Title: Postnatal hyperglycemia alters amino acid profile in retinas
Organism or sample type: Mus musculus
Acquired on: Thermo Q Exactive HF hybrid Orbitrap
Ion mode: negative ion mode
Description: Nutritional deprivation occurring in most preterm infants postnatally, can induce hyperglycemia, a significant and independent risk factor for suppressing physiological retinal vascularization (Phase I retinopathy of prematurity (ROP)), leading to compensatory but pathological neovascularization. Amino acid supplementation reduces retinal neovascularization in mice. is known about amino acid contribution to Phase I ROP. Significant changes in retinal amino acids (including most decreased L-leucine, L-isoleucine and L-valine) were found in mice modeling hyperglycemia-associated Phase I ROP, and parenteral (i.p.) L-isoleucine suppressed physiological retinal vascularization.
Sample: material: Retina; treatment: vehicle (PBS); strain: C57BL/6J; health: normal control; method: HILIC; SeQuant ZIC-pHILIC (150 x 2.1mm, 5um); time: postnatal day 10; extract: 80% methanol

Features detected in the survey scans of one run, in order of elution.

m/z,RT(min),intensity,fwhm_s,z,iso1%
337.1839,2.56,4.6e4,16,-,-
325.2880,2.56,2.7e4,11,-,-
222.8758,2.56,2.1e4,30,-,-
269.2481,2.56,1.7e4,16,-,-
185.1106,2.56,1.6e4,18,-,-
134.8649,2.56,1.5e4,21,-,-
323.1681,2.59,9.8e4,14,1,23
106.0590,2.59,8.0e4,9,-,-
329.0464,2.59,8.0e4,15,-,-
449.1496,2.59,7.8e4,15,1,23
187.0808,2.59,4.5e4,19,-,-
311.2655,2.59,4.2e4,12,-,-
107.0150,2.59,4.1e4,48,-,-
638.4825,2.59,3.8e4,12,1,41
134.0541,2.59,3.6e4,21,-,-
301.2167,2.59,3.3e4,20,-,-
819.5597,2.59,3.3e4,21,-,-
297.0597,2.59,3.3e4,11,-,-
119.0350,2.59,3.2e4,71,-,-
266.1154,2.59,2.8e4,39,-,-
436.2448,2.59,2.2e4,17,-,-
226.1090,2.59,2.1e4,37,-,-
387.3225,2.59,2.0e4,9,-,-
336.3269,2.59,1.9e4,17,-,-
373.0447,2.59,1.9e4,17,-,-
251.2011,2.59,1.7e4,12,-,-
297.0466,2.59,1.7e4,21,-,-
331.2638,2.59,1.4e4,12,-,-
766.5230,2.62,8.6e4,20,-,-
281.1213,2.62,8.4e4,12,-,-
297.2431,2.62,7.9e4,17,-,-
277.2168,2.62,6.5e4,14,-,-
548.2182,2.62,4.4e4,17,-,-
93.0177,2.62,4.3e4,65,-,-
312.2904,2.62,3.6e4,15,-,-
447.1339,2.62,3.4e4,15,-,-
388.3064,2.62,2.7e4,19,-,-
847.5904,2.62,2.7e4,19,-,-
327.1632,2.62,2.6e4,12,-,-
624.4669,2.62,2.0e4,9,-,-
319.1911,2.62,1.8e4,11,-,-
205.1588,2.62,1.7e4,19,-,-
341.1785,2.62,1.7e4,11,-,-
93.0446,2.62,1.6e4,27,-,-
91.0387,2.62,1.5e4,29,-,-
131.0702,2.62,1.3e4,15,-,-
249.1524,2.64,8.7e4,12,-,-
277.1441,2.64,5.4e4,15,-,-
293.2118,2.64,4.1e4,13,-,-
370.2958,2.64,3.2e4,18,-,-
249.1854,2.64,2.4e4,13,-,-
324.2903,2.64,1.4e4,9,-,-
239.1282,2.67,5.2e4,12,-,-
233.1540,2.67,3.8e4,24,-,-
235.1366,2.67,2.1e4,8,-,-
241.1803,2.67,1.6e4,9,-,-
215.1644,2.67,1.5e4,18,-,-
304.2359,2.70,9.6e4,21,-,-
213.1852,2.70,7.6e4,13,-,-
225.1853,2.70,5.9e4,13,-,-
116.9273,2.70,5.4e4,8,-,-
223.1695,2.70,5.1e4,12,-,-
197.1538,2.70,4.5e4,11,-,-
269.2118,2.70,3.9e4,17,-,-
241.0715,2.70,3.8e4,13,-,-
241.2166,2.70,3.7e4,18,-,-
271.2275,2.70,3.7e4,13,-,-
319.1546,2.70,3.1e4,11,-,-
307.1545,2.70,2.6e4,16,-,-
568.2680,2.70,2.6e4,21,-,-
244.1370,2.70,2.4e4,9,-,-
119.0488,2.70,2.2e4,14,-,-
429.1549,2.70,2.0e4,10,-,-
209.1538,2.70,1.9e4,11,-,-
763.5613,2.70,1.8e4,22,-,-
263.0742,2.70,1.6e4,11,-,-
207.1381,2.70,1.5e4,10,-,-
270.2434,2.70,1.5e4,12,-,-
220.1780,2.70,1.4e4,16,-,-
97.0283,2.70,1.3e4,20,-,-
158.0348,2.70,1.3e4,36,-,-
249.1489,2.73,4.5e4,14,-,-
315.2538,2.73,3.5e4,14,-,-
220.1460,2.73,3.5e4,16,-,-
241.1438,2.73,3.3e4,17,-,-
524.2986,2.73,2.5e4,18,-,-
253.1440,2.73,2.4e4,20,-,-
295.1546,2.73,2.0e4,11,-,-
223.1331,2.73,1.6e4,20,-,-
321.1701,2.73,1.6e4,14,-,-
293.0849,2.73,1.5e4,8,-,-
255.1590,2.73,1.3e4,14,-,-
239.1646,2.73,1.2e4,6,-,-
215.9697,2.75,4.5e4,12,-,-
299.0259,2.75,2.7e4,24,-,-
313.2379,2.75,1.8e4,12,-,-
389.3018,2.75,1.6e4,27,-,-
286.0903,2.75,1.6e4,9,-,-
212.0741,2.75,1.3e4,10,-,-
171.0188,2.75,1.1e4,36,-,-
134.8635,2.78,1.9e4,48,-,-
183.1380,2.78,1.8e4,15,-,-
106.0597,2.80,8.0e4,41,-,-
120.0429,2.80,1.2e4,32,-,-
169.1223,2.82,2.4e4,16,-,-
213.1487,2.82,2.0e4,17,-,-
257.9670,2.82,1.7e4,16,-,-
249.0585,2.82,1.5e4,5,-,-
619.2892,2.82,1.2e4,13,-,-
298.1445,2.85,7.7e4,15,-,-
230.9962,2.85,4.5e4,10,-,-
187.1329,2.85,2.4e4,13,-,-
163.1117,2.85,2.2e4,21,-,-
329.1901,2.85,1.8e4,7,-,-
153.0909,2.85,1.6e4,16,-,-
256.0947,2.85,1.5e4,19,-,-
211.1331,2.85,1.5e4,18,-,-
234.0989,2.85,1.5e4,28,-,-
191.1067,2.85,1.4e4,16,-,-
190.0805,2.85,1.4e4,31,-,-
124.0585,2.85,1.3e4,32,-,-
108.0445,2.85,1.3e4,22,-,-
215.1280,2.85,1.2e4,10,-,-
196.0242,2.85,1.2e4,5,-,-
480.3094,2.87,4.7e4,19,-,-
500.2782,2.87,4.2e4,20,1,30
121.0282,2.87,4.1e4,53,-,-
155.1066,2.87,3.9e4,11,-,-
107.0154,2.87,3.1e4,42,-,-
270.1165,2.87,2.4e4,9,-,-
478.2938,2.87,2.1e4,16,-,-
115.0289,2.87,1.9e4,17,-,-
197.0823,2.87,1.6e4,20,-,-
122.0541,2.87,1.6e4,36,-,-
132.0191,2.87,1.6e4,26,-,-
147.0552,2.87,1.5e4,29,-,-
174.0855,2.87,1.4e4,16,-,-
177.0406,2.87,1.4e4,20,-,-
245.1149,2.87,1.4e4,16,-,-
126.0548,2.87,1.3e4,31,-,-
254.1154,2.87,1.3e4,14,-,-
253.0837,2.87,1.2e4,21,-,-
149.0960,2.87,1.2e4,13,-,-
176.0454,2.87,1.2e4,7,-,-
195.0877,2.87,1.1e4,31,-,-
305.1179,2.90,5.5e4,14,1,26
185.1108,2.90,5.2e4,14,-,-
556.3255,2.90,3.7e4,17,-,-
166.0394,2.90,2.4e4,9,-,-
249.1126,2.90,2.1e4,10,-,-
167.0367,2.90,1.9e4,8,-,-
213.0774,2.90,1.4e4,11,-,-
584.3570,2.90,1.3e4,14,-,-
210.1061,2.90,1.3e4,15,-,-
239.1581,2.90,1.2e4,10,-,-
94.9958,2.92,5.6e4,10,-,-
177.0910,2.92,2.6e4,12,-,-
199.1330,2.92,2.0e4,16,-,-
240.0884,2.92,2.0e4,31,-,-
148.0248,2.92,1.9e4,28,-,-
267.0996,2.92,1.7e4,15,-,-
131.0432,2.92,1.7e4,24,-,-
172.0505,2.92,1.7e4,12,-,-
203.0566,2.92,1.4e4,14,-,-
218.0675,2.92,1.3e4,32,-,-
250.0572,2.92,1.2e4,6,-,-
221.0812,2.94,6.5e4,10,-,-
173.1172,2.97,5.6e4,14,-,-
201.1122,2.97,3.6e4,21,-,-
256.1006,2.97,2.6e4,18,-,-
141.1021,2.97,1.2e4,8,-,-
211.1443,2.99,7.0e4,11,-,-
165.0546,2.99,2.5e4,12,-,-
452.2777,2.99,1.9e4,19,-,-
260.1078,2.99,1.5e4,14,-,-
233.0758,2.99,1.3e4,8,-,-
198.0697,3.02,4.0e4,10,-,-
156.0589,3.02,1.1e4,9,-,-
185.1172,3.06,3.2e4,24,-,-
141.0909,3.06,2.8e4,14,-,-
89.0416,3.06,1.8e4,12,-,-
170.9843,3.06,1.1e4,11,-,-
171.0950,3.08,1.6e4,9,-,-
237.1126,3.10,1.9e4,9,-,-
225.0068,3.13,5.1e4,10,-,-
207.1018,3.13,2.3e4,12,-,-
201.0818,3.13,1.7e4,11,-,-
91.0053,3.13,1.3e4,18,-,-
106.0195,3.15,6.6e4,10,-,-
227.0705,3.15,6.3e4,7,-,-
79.0290,3.15,1.3e4,16,-,-
131.0701,3.15,1.2e4,20,-,-
147.0300,3.17,1.9e4,14,-,-
182.0924,3.17,1.9e4,7,-,-
185.0570,3.17,1.2e4,9,-,-
159.1014,3.19,4.9e4,9,-,-
246.1130,3.19,3.0e4,7,-,-
107.0552,3.19,2.9e4,25,-,-
176.0648,3.19,1.6e4,13,-,-
94.9961,3.19,1.6e4,13,-,-
514.2844,3.19,1.4e4,11,-,-
145.0857,3.21,8.8e4,7,-,-
279.0328,3.21,3.8e4,12,-,-
188.0376,3.21,3.4e4,4,-,-
184.9669,3.21,3.0e4,20,-,-
250.0360,3.21,2.0e4,16,-,-
298.9131,3.21,1.7e4,9,-,-
185.0267,3.24,9.0e4,10,-,-
175.0965,3.24,2.8e4,6,-,-
113.3146,3.28,1.1e5,14,-,-
157.0857,3.28,1.0e5,7,-,-
219.9888,3.28,1.0e5,6,-,-
182.0447,3.28,8.9e4,6,-,-
176.9891,3.28,7.7e4,14,-,-
155.0701,3.28,6.8e4,6,-,-
206.0812,3.31,6.9e4,7,-,-
905.0810,3.31,5.8e4,16,-,-
226.2706,3.31,4.8e4,13,-,-
133.8889,3.31,4.1e4,15,-,-
112.6527,3.34,6.3e4,14,-,-
220.0330,3.34,5.8e4,16,-,-
157.1332,3.34,5.2e4,15,-,-
174.9431,3.34,4.7e4,13,-,-
88.3875,3.34,3.9e4,14,-,-
461.7826,3.34,3.9e4,14,-,-
109.0508,3.34,3.2e4,10,-,-
248.9728,3.34,2.8e4,20,-,-
199.0059,3.36,5.9e4,14,-,-
222.8703,3.36,5.2e4,17,-,-
187.0026,3.36,4.8e4,14,-,-
226.2725,3.36,4.6e4,14,-,-
279.3467,3.36,4.4e4,14,-,-
206.0458,3.36,4.3e4,14,-,-
78.2946,3.36,4.1e4,10,-,-
272.0182,3.36,3.8e4,36,-,-
461.7759,3.39,6.6e4,14,-,-
145.9823,3.39,5.6e4,17,-,-
69.8367,3.39,4.0e4,10,-,-
187.0006,3.39,3.9e4,20,-,-
106.0202,3.41,1.0e5,9,-,-
210.0774,3.41,9.6e4,13,-,-
160.0504,3.41,9.2e4,8,-,-
228.0883,3.41,7.4e4,15,-,-
178.0222,3.41,6.2e4,12,-,-
166.0609,3.41,5.5e4,16,-,-
628.5249,3.41,5.2e4,14,-,-
164.0565,3.41,5.0e4,16,-,-
137.0344,3.41,4.8e4,20,-,-
353.5501,3.41,4.7e4,15,-,-
124.0003,3.41,4.6e4,22,-,-
193.0721,3.41,4.1e4,15,-,-
94.0398,3.41,3.7e4,15,-,-
100.5651,3.41,3.6e4,14,-,-
98.0347,3.41,3.4e4,12,-,-
179.0554,3.41,3.2e4,16,-,-
89.0131,3.41,2.8e4,8,-,-
212.0931,3.43,7.5e4,5,-,-
252.0998,3.43,6.3e4,7,-,-
115.0388,3.43,5.9e4,8,-,-
229.0835,3.43,5.3e4,11,-,-
129.0908,3.43,4.6e4,8,-,-
150.0297,3.43,3.9e4,8,-,-
223.0729,3.43,3.8e4,8,-,-
222.8751,3.45,7.9e4,5,-,-
151.0613,3.45,5.1e4,14,-,-
334.8958,3.45,4.9e4,23,-,-
905.0652,3.45,4.3e4,12,-,-
268.9240,3.45,3.2e4,23,-,-
204.9123,3.45,3.2e4,130,-,-
80.0105,3.48,8.3e4,161,-,-
151.0388,3.48,4.8e4,12,-,-
250.0360,3.48,4.2e4,133,-,-
400.8673,3.48,2.8e4,13,-,-
294.9031,3.50,7.0e4,123,-,-
185.1536,3.50,2.4e4,26,-,-
115.0752,3.52,6.6e4,275,-,-
312.0107,3.52,2.8e4,27,-,-
149.0537,3.52,1.6e4,9,-,-
131.0700,3.54,7.3e4,34,-,-
123.0663,3.54,3.5e4,7,-,-
160.0425,3.54,3.4e4,5,-,-
225.1600,3.54,2.8e4,16,-,-
178.0609,3.54,2.6e4,8,-,-
126.0296,3.54,2.6e4,44,-,-
80.0241,3.54,2.4e4,12,-,-
176.0930,3.54,2.0e4,8,-,-
178.0531,3.54,1.7e4,20,-,-
240.0996,3.54,1.7e4,18,-,-
256.0946,3.54,1.5e4,11,-,-
790.5391,3.54,1.3e4,7,-,-
166.9562,3.56,1.1e5,126,-,-
168.0767,3.56,1.7e4,87,-,-
106.0599,3.59,6.3e4,4,-,-
116.0240,3.59,5.4e4,8,-,-
93.0082,3.59,3.6e4,106,-,-
130.0861,3.59,3.4e4,15,-,-
220.0640,3.59,3.2e4,48,-,-
169.0508,3.59,2.4e4,29,-,-
272.9211,3.59,2.3e4,15,-,-
147.0300,3.59,2.2e4,5,-,-
149.0820,3.59,2.2e4,29,-,-
251.1042,3.59,2.0e4,5,-,-
160.9482,3.59,1.9e4,52,-,-
197.0570,3.59,1.8e4,29,-,-
182.0461,3.59,1.7e4,19,-,-
138.0184,3.59,1.6e4,8,-,-
132.0191,3.59,1.6e4,30,-,-
232.0832,3.59,1.5e4,29,-,-
219.0878,3.59,1.3e4,66,-,-
79.0289,3.59,1.1e4,23,-,-
138.0296,3.61,1.9e4,7,-,-
180.0324,3.61,1.8e4,11,-,-
166.9769,3.61,1.7e4,9,-,-
134.0057,3.63,2.7e4,19,-,-
91.0383,3.65,1.4e4,14,-,-
166.0158,3.67,2.3e4,8,-,-
166.9773,3.70,3.1e4,11,-,-
91.0365,3.70,2.0e4,33,-,-
192.0880,3.72,1.5e4,15,-,-
246.9910,3.74,2.9e4,11,-,-
134.0585,3.74,2.4e4,23,-,-
179.0927,3.74,1.8e4,30,-,-
147.0299,3.74,1.7e4,10,-,-
220.0831,3.74,1.7e4,8,-,-
91.0050,3.77,2.1e4,48,-,-
89.0079,3.77,1.4e4,24,-,-
172.9902,3.81,9.4e4,12,-,-
74.9895,3.81,4.1e4,231,-,-
142.0398,3.86,1.6e4,58,-,-
119.0601,3.88,3.7e4,60,-,-
185.0822,3.88,3.7e4,25,-,-
135.0300,3.88,3.5e4,61,-,-
119.0350,3.88,2.1e4,13,-,-
188.0928,3.88,2.1e4,22,-,-
122.0710,3.88,1.6e4,58,-,-
147.0300,3.88,1.5e4,7,-,-
89.0382,3.88,1.3e4,23,-,-
107.0154,3.91,1.6e4,19,-,-
172.0698,3.91,1.6e4,69,-,-
94.9628,3.93,1.7e4,11,-,-
91.0384,3.93,1.2e4,21,-,-
107.0239,3.95,7.1e4,107,-,-
106.0597,3.95,6.2e4,10,1,9
242.1040,3.95,2.3e4,31,-,-
107.0553,3.95,2.2e4,40,-,-
92.0323,3.95,1.7e4,73,-,-
141.0657,3.95,1.7e4,87,-,-
215.0677,3.95,1.6e4,12,-,-
134.0540,3.95,1.6e4,70,-,-
182.0462,3.95,1.6e4,12,-,-
264.0997,3.95,1.4e4,48,-,-
268.0948,3.95,1.4e4,20,-,-
158.0348,3.95,1.2e4,36,-,-
325.1838,3.95,1.2e4,100,-,-
189.0883,3.97,2.3e4,31,-,-
257.1150,3.97,1.8e4,66,-,-
143.0351,3.97,1.7e4,15,-,-
122.0540,3.97,1.1e4,64,-,-
143.0813,3.97,1.1e4,29,-,-
94.9964,4.00,1.6e4,39,-,-
131.0200,4.00,1.4e4,34,-,-
205.8316,4.02,1.6e4,30,-,-
116.9332,4.04,9.1e4,62,-,-
196.8657,4.04,2.5e4,25,-,-
180.0147,4.04,1.9e4,26,-,-
359.0775,4.04,1.7e4,21,-,-
212.8338,4.04,1.7e4,16,-,-
214.8320,4.04,1.2e4,30,-,-
296.0817,4.07,6.2e4,26,1,12
152.0374,4.07,3.6e4,23,-,-
194.8676,4.07,2.8e4,25,-,-
203.8334,4.07,2.0e4,26,-,-
98.9478,4.07,1.7e4,9,-,-
154.9974,4.09,1.9e4,16,-,-
198.9533,4.12,2.9e4,161,-,-
128.0162,4.12,2.0e4,34,-,-
164.0375,4.16,1.2e4,35,-,-
220.9354,4.19,2.1e4,123,-,-
119.0349,4.19,1.5e4,15,-,-
91.0387,4.19,1.1e4,14,-,-
162.9017,4.28,4.6e4,12,-,-
133.9904,4.28,3.9e4,15,-,-
116.9583,4.28,1.4e4,233,-,-
164.8988,4.30,2.3e4,15,-,-
119.0350,4.34,1.5e4,16,-,-
106.0593,4.36,6.1e4,16,-,-
107.0548,4.36,2.3e4,32,-,-
143.0351,4.36,1.9e4,31,-,-
96.0079,4.36,1.8e4,116,-,-
94.0286,4.36,1.8e4,152,-,-
147.0300,4.36,1.6e4,33,-,-
206.0673,4.36,1.3e4,95,-,-
114.0184,4.38,1.6e4,145,-,-
149.0266,4.41,1.6e4,28,-,-
185.0823,4.43,3.3e4,28,-,-
304.0781,4.45,5.3e4,27,-,-
94.9958,4.45,1.9e4,43,-,-
263.0644,4.47,1.6e4,22,-,-
277.0591,4.47,1.6e4,14,-,-
325.0649,4.47,1.3e4,22,-,-
